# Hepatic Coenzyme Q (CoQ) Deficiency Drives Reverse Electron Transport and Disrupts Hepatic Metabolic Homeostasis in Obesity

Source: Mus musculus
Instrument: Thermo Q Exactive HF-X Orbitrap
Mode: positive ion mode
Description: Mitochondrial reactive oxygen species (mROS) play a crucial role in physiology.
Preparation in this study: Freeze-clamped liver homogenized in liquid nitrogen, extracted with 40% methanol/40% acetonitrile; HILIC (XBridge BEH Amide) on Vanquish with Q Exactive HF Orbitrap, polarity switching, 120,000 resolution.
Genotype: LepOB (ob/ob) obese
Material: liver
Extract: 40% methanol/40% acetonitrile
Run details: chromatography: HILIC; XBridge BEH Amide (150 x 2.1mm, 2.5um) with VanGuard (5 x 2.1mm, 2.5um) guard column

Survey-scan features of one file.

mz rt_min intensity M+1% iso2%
253.239 6.03 1.8e4 - -
175.001 6.03 1.8e4 - -
297.926 6.03 1.6e4 - -
112.932 6.03 1.5e4 - -
80.989 6.03 1.5e4 - -
177.007 6.05 1.6e5 - -
146.081 6.05 7.6e4 - -
260.906 6.05 6.2e4 - -
218.896 6.05 5.2e4 - -
241.050 6.05 4.5e4 - -
162.006 6.05 3.5e4 - -
178.903 6.05 3.0e4 - -
176.128 6.05 2.7e4 - -
161.165 6.05 2.5e4 - -
102.969 6.05 2.4e4 - -
384.920 6.05 2.3e4 - -
342.909 6.05 1.9e4 - -
403.233 6.05 1.6e4 - -
222.055 6.05 1.6e4 - -
339.971 6.05 1.6e4 - -
116.986 6.08 8.2e4 - -
250.892 6.08 5.3e4 - -
202.180 6.08 3.4e4 - -
145.014 6.08 2.4e4 - -
382.844 6.08 1.4e4 - -
282.949 6.08 1.4e4 - -
207.159 6.08 1.4e4 - -
327.008 6.08 1.4e4 - -
297.991 6.10 1.3e5 9 -
274.975 6.10 4.1e4 - -
326.878 6.10 3.3e4 - -
284.867 6.10 2.8e4 - -
220.181 6.10 2.2e4 - -
189.010 6.10 1.5e4 - -
137.108 6.12 9.9e4 - -
159.016 6.12 6.4e4 - -
175.985 6.12 4.7e4 - -
362.929 6.12 3.2e4 - -
358.368 6.12 2.6e4 - -
191.154 6.12 2.4e4 - -
242.054 6.12 2.2e4 - -
99.979 6.12 2.2e4 - -
156.979 6.12 2.1e4 - -
177.981 6.12 2.0e4 - -
196.918 6.12 1.8e4 - -
122.970 6.12 1.7e4 - -
158.165 6.12 1.6e4 - -
234.197 6.12 1.6e4 - -
183.033 6.12 1.5e4 - -
131.082 6.14 1.1e5 - -
96.958 6.14 4.4e4 - -
120.081 6.14 3.0e4 - -
122.082 6.14 2.9e4 - -
267.885 6.14 2.6e4 - -
183.025 6.14 2.3e4 - -
172.944 6.14 2.2e4 - -
207.057 6.14 1.9e4 - -
187.945 6.14 1.6e4 - -
205.170 6.14 1.5e4 - -
202.994 6.14 1.4e4 - -
164.991 6.14 1.4e4 - -
157.975 6.17 1.4e5 - -
129.103 6.17 9.9e4 - -
177.139 6.17 6.1e4 - -
92.017 6.17 6.1e4 - -
153.991 6.17 5.5e4 - -
255.981 6.17 5.2e4 - -
229.977 6.17 5.1e4 - -
240.056 6.17 3.5e4 - -
389.257 6.17 3.3e4 - -
204.123 6.17 3.2e4 - -
286.918 6.17 3.1e4 - -
144.950 6.17 2.8e4 - -
322.848 6.17 2.8e4 - -
213.970 6.17 2.7e4 - -
204.016 6.17 2.6e4 - -
165.139 6.17 2.0e4 - -
168.150 6.17 2.0e4 - -
123.092 6.17 2.0e4 - -
125.108 6.17 1.7e4 - -
147.992 6.17 1.7e4 - -
137.984 6.17 1.7e4 - -
187.967 6.17 1.7e4 - -
157.029 6.17 1.7e4 - -
125.016 6.17 1.7e4 - -
213.160 6.17 1.5e4 - -
326.844 6.17 1.5e4 - -
259.907 6.17 1.4e4 - -
338.968 6.19 1.5e5 - -
158.973 6.19 1.2e5 - -
256.965 6.19 1.0e5 - -
254.071 6.19 1.0e5 - -
118.087 6.19 9.8e4 - -
160.097 6.19 8.0e4 - -
210.899 6.19 7.2e4 - -
212.897 6.19 6.4e4 - -
276.940 6.19 4.9e4 - -
256.070 6.19 4.7e4 - -
214.954 6.19 3.9e4 - -
181.974 6.19 3.8e4 - -
139.018 6.19 3.8e4 - -
378.960 6.19 3.4e4 - -
156.113 6.19 3.0e4 - -
140.999 6.19 2.8e4 - -
222.113 6.19 2.6e4 - -
152.071 6.19 2.6e4 - -
299.970 6.19 2.3e4 - -
298.953 6.19 2.3e4 - -
338.945 6.19 1.9e4 - -
278.908 6.19 1.8e4 - -
476.307 6.19 1.7e4 - -
321.952 6.19 1.5e4 - -
290.914 6.19 1.5e4 - -
96.081 6.19 1.5e4 - -
180.150 6.19 1.5e4 - -
146.948 6.19 1.4e4 - -
154.059 6.22 1.9e5 - -
136.048 6.22 1.8e5 - -
327.201 6.22 1.7e5 14 -
177.112 6.22 1.4e5 - -
194.118 6.22 1.3e5 - -
237.911 6.22 1.3e5 - -
133.074 6.22 1.2e5 - -
97.992 6.22 1.1e5 - -
204.940 6.22 8.9e4 - -
202.922 6.22 8.8e4 - -
296.957 6.22 8.1e4 - -
225.208 6.22 7.1e4 - -
113.108 6.22 7.0e4 - -
212.149 6.22 6.2e4 - -
274.941 6.22 5.7e4 - -
162.929 6.22 4.7e4 - -
140.997 6.22 4.6e4 - -
240.181 6.22 4.4e4 - -
152.022 6.22 4.0e4 - -
192.888 6.22 3.8e4 - -
146.165 6.22 3.7e4 - -
265.887 6.22 3.3e4 - -
162.993 6.22 3.1e4 - -
194.886 6.22 2.9e4 - -
147.978 6.22 2.6e4 - -
284.207 6.22 2.6e4 - -
97.077 6.22 2.6e4 - -
297.202 6.22 2.5e4 - -
280.926 6.22 2.4e4 - -
140.033 6.22 2.3e4 - -
91.055 6.22 2.2e4 - -
106.087 6.22 2.1e4 - -
192.102 6.22 2.0e4 - -
219.018 6.22 1.8e4 - -
179.118 6.22 1.7e4 - -
166.054 6.22 1.7e4 - -
433.284 6.22 1.6e4 - -
171.138 6.22 1.4e4 - -
220.895 6.22 1.4e4 - -
255.098 6.24 1.5e5 - -
247.058 6.24 1.4e5 - -
268.893 6.24 4.9e4 - -
170.129 6.24 2.6e4 - -
371.228 6.24 2.1e4 - -
173.021 6.24 1.6e4 - -
171.993 6.24 1.5e4 - -
206.090 6.24 1.4e4 - -
274.910 6.26 1.8e5 - -
168.946 6.26 1.8e5 - -
138.993 6.26 1.7e5 - -
120.982 6.26 1.6e5 - -
286.943 6.26 1.6e5 - -
368.946 6.26 1.1e5 - -
326.935 6.26 7.8e4 - -
318.900 6.26 7.0e4 - -
140.991 6.26 6.4e4 - -
420.971 6.26 6.4e4 - -
219.109 6.26 6.3e4 - -
340.882 6.26 6.2e4 - -
280.954 6.26 5.4e4 - -
184.972 6.26 4.2e4 - -
392.907 6.26 3.8e4 - -
408.938 6.26 3.5e4 - -
462.959 6.26 3.5e4 - -
502.974 6.26 3.1e4 - -
144.048 6.26 2.7e4 - -
263.977 6.26 2.6e4 - -
222.967 6.26 2.3e4 - -
217.047 6.26 1.6e4 - -
210.957 6.29 1.4e5 - -
384.977 6.29 8.2e4 - -
386.973 6.29 8.0e4 - -
450.949 6.29 8.0e4 - -
242.962 6.29 6.7e4 - -
308.934 6.29 4.7e4 - -
285.948 6.29 3.3e4 - -
291.021 6.29 3.0e4 - -
288.992 6.29 2.4e4 - -
474.910 6.29 2.3e4 - -
273.167 6.29 2.3e4 - -
316.921 6.31 2.0e5 - -
590.994 6.31 1.8e5 - -
392.990 6.31 1.7e5 - -
480.927 6.31 1.7e5 - -
562.930 6.31 1.6e5 - -
496.958 6.31 1.4e5 - -
414.955 6.31 1.3e5 - -
532.952 6.31 1.3e5 - -
301.141 6.31 1.2e5 16 -
269.994 6.31 1.2e5 - -
187.991 6.31 1.2e5 - -
366.976 6.31 1.2e5 - -
468.976 6.31 1.1e5 - -
550.979 6.31 9.5e4 - -
146.019 6.31 9.1e4 - -
466.980 6.31 8.9e4 - -
632.982 6.31 8.5e4 - -
393.297 6.31 8.2e4 - -
614.955 6.31 8.0e4 - -
376.942 6.31 7.8e4 - -
434.000 6.31 7.4e4 - -
448.979 6.31 7.4e4 - -
390.994 6.31 7.1e4 - -
413.266 6.31 7.1e4 - -
351.997 6.31 7.1e4 - -
193.131 6.31 6.8e4 - -
458.945 6.31 6.6e4 - -
105.988 6.31 6.3e4 - -
247.004 6.31 5.9e4 - -
254.983 6.31 5.5e4 - -
359.124 6.31 4.2e4 - -
266.975 6.31 4.0e4 - -
293.955 6.31 3.7e4 - -
438.917 6.31 3.7e4 - -
363.955 6.31 3.0e4 - -
375.958 6.31 2.8e4 - -
202.068 6.31 2.7e4 - -
215.126 6.31 2.4e4 - -
329.007 6.31 2.3e4 - -
656.943 6.31 2.0e4 - -
425.287 6.31 1.9e4 - -
282.950 6.31 1.7e4 - -
214.985 6.33 1.4e5 - -
267.089 6.33 1.1e5 - -
149.993 6.33 1.1e5 - -
361.979 6.33 9.8e4 - -
335.125 6.33 7.6e4 - -
437.236 6.33 6.1e4 - -
281.952 6.33 4.8e4 - -
136.073 6.33 4.4e4 - -
362.957 6.33 3.5e4 - -
367.952 6.33 3.1e4 - -
221.163 6.33 2.9e4 - -
492.937 6.33 2.5e4 - -
348.977 6.33 2.0e4 - -
119.086 6.33 1.9e4 - -
369.949 6.33 1.8e4 - -
217.163 6.33 1.7e4 - -
279.976 6.35 1.7e5 - -
374.011 6.35 1.3e5 - -
232.972 6.35 1.2e5 - -
214.112 6.35 1.1e5 - -
456.014 6.35 7.8e4 - -
185.959 6.37 1.3e5 - -
210.990 6.37 1.1e5 - -
345.947 6.37 1.0e5 - -
250.941 6.37 1.0e5 - -
252.940 6.37 9.5e4 - -
239.983 6.37 8.4e4 - -
332.001 6.37 7.7e4 - -
245.107 6.37 7.5e4 - -
176.128 6.37 7.3e4 - -
162.969 6.37 6.5e4 - -
187.957 6.37 6.3e4 - -
228.016 6.37 6.2e4 - -
321.035 6.37 5.0e4 - -
251.031 6.37 4.7e4 - -
212.988 6.37 4.5e4 - -
391.005 6.37 4.1e4 - -
205.996 6.37 4.1e4 - -
146.165 6.37 3.7e4 - -
170.129 6.37 3.2e4 - -
414.003 6.37 2.8e4 - -
199.949 6.37 1.7e4 - -
162.074 6.39 2.0e5 - -
267.968 6.39 1.4e5 - -
162.149 6.39 1.0e5 - -
249.998 6.39 9.8e4 - -
315.969 6.39 6.0e4 - -
167.995 6.39 5.1e4 - -
279.024 6.39 4.6e4 - -
380.956 6.39 4.2e4 - -
367.994 6.39 4.0e4 - -
339.930 6.39 4.0e4 - -
355.962 6.39 4.0e4 - -
229.050 6.39 3.5e4 - -
164.967 6.39 3.1e4 - -
271.964 6.39 2.9e4 - -
203.035 6.39 2.5e4 - -
421.933 6.39 2.3e4 - -
325.983 6.39 2.3e4 - -
182.983 6.39 1.8e4 - -
175.001 6.39 1.7e4 - -
265.061 6.41 1.5e5 12 41
103.040 6.41 1.3e5 - -
269.966 6.41 1.1e5 - -
282.087 6.41 9.1e4 - -
297.202 6.41 5.9e4 - -
273.959 6.41 5.7e4 - -
253.176 6.41 4.5e4 - -
162.623 6.41 4.2e4 - -
233.966 6.41 4.2e4 - -
161.604 6.41 3.7e4 - -
284.086 6.41 3.7e4 - -
397.972 6.41 2.6e4 - -
140.996 6.41 2.5e4 - -
128.082 6.41 2.3e4 - -
445.895 6.41 2.3e4 - -
379.923 6.41 2.3e4 - -
162.625 6.41 1.6e4 - -
158.165 6.41 1.6e4 - -
212.936 6.41 1.6e4 - -
102.092 6.43 1.7e5 - -
200.068 6.43 1.5e5 - -
112.979 6.43 8.8e4 - -
353.993 6.43 5.8e4 - -
266.097 6.43 5.7e4 - -
355.992 6.43 5.5e4 - -
260.081 6.43 4.1e4 - -
85.029 6.43 2.4e4 - -
167.154 6.43 1.8e4 - -
241.000 6.43 1.6e4 - -
349.945 6.43 1.5e4 - -
162.151 6.46 1.8e5 - -
256.964 6.46 9.7e4 - -
162.037 6.46 6.2e4 - -
140.997 6.46 4.0e4 - -
162.090 6.46 3.5e4 - -
284.207 6.46 3.4e4 - -
338.945 6.46 2.6e4 - -
220.181 6.46 2.2e4 - -
234.197 6.46 2.1e4 - -
202.994 6.46 1.8e4 - -
206.067 6.46 1.6e4 - -
199.999 6.48 9.3e4 - -
268.893 6.48 7.6e4 - -
201.027 6.48 6.6e4 - -
269.040 6.48 4.7e4 - -
173.021 6.48 3.3e4 - -
162.136 6.48 3.0e4 - -
286.918 6.48 2.8e4 - -
140.032 6.48 2.5e4 - -
162.146 6.48 2.5e4 - -
280.926 6.48 2.4e4 - -
260.906 6.48 2.0e4 - -
125.025 6.48 1.9e4 - -
141.983 6.48 1.9e4 - -
296.957 6.50 6.8e4 - -
139.988 6.50 4.3e4 - -
291.022 6.50 3.2e4 - -
216.055 6.50 3.1e4 - -
213.970 6.50 3.0e4 - -
298.953 6.50 3.0e4 - -
140.999 6.50 2.6e4 - -
139.972 6.50 2.4e4 - -
203.139 6.50 2.3e4 - -
326.878 6.50 1.9e4 - -
269.883 6.50 1.6e4 - -
290.884 6.50 1.4e4 - -
426.883 6.50 1.4e4 - -
259.907 6.50 1.4e4 - -
338.968 6.52 1.4e5 - -
244.932 6.52 1.2e5 - -
310.904 6.52 6.9e4 - -
350.896 6.52 3.6e4 - -
175.985 6.52 3.3e4 - -
238.915 6.52 2.5e4 - -
288.916 6.52 2.5e4 - -
152.949 6.52 2.3e4 - -
219.018 6.52 2.0e4 - -
145.046 6.52 1.8e4 - -
321.952 6.52 1.5e4 - -
171.960 6.52 1.5e4 - -
195.018 6.52 1.5e4 - -
144.102 6.54 1.7e5 - -
297.991 6.54 1.2e5 11 -
255.981 6.54 5.7e4 - -
144.951 6.54 4.8e4 - -
362.929 6.54 4.7e4 - -
214.954 6.54 4.3e4 - -
386.890 6.54 3.4e4 - -
378.960 6.54 3.2e4 - -
156.979 6.54 2.8e4 - -
274.975 6.54 2.6e4 - -
311.966 6.54 2.6e4 - -
344.880 6.54 2.4e4 - -
183.025 6.54 2.4e4 - -
102.969 6.54 2.3e4 - -
374.858 6.54 2.3e4 - -
168.150 6.54 2.0e4 - -
223.033 6.54 1.8e4 - -
444.932 6.54 1.8e4 - -
236.945 6.54 1.7e4 - -
318.948 6.54 1.4e4 - -
